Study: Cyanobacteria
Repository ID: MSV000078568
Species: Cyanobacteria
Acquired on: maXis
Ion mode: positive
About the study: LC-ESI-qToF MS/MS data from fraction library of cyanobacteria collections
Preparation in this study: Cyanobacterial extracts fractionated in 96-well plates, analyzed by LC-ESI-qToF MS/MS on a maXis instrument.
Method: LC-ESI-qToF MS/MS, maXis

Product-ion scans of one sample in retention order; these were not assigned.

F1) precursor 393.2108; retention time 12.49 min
#mz,intensity
393.2078,100
158.9626,12
226.9535,10
266.7783,6
254.9942,5
257.0737,5
391.1248,5
391.1867,4
332.1681,4

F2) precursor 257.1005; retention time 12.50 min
#mz,intensity
257.1011,100
87.9304,8
187.0566,8
213.0188,8
177.0756,7
219.0978,7
211.1262,7
239.1509,6
159.1047,6
163.1468,6
189.0900,6
240.1646,6
255.1827,6

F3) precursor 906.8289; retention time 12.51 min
#mz,intensity
226.9512,100
903.5554,31
362.9249,23
770.8531,19
158.9641,18
634.8789,18
702.8672,17
904.5687,17
498.8994,14
294.9406,12
430.9138,9
494.5606,9
772.8572,8
265.9594,8
227.9538,8
567.8809,7
566.8882,7
575.2550,7
906.8257,7
521.2604,6
593.2782,6
388.2696,6
838.8314,6
492.9078,6
547.2844,6
491.0979,5
520.2454,5
355.0804,5

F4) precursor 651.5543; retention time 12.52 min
#mz,intensity
651.5552,100
649.4550,31
158.9633,23
226.9526,23
447.9014,11
513.4274,8
294.9492,8
513.2403,8
243.9469,8
165.0134,8
194.0211,8
129.9880,7
621.4188,7
197.9805,7
245.0816,7
620.4022,7
634.8817,7
150.1252,7
215.0897,7
611.4963,7
648.7169,7
649.3391,7
310.3195,6
178.9908,6
580.9313,6
236.9346,6
242.9244,6
268.9647,6
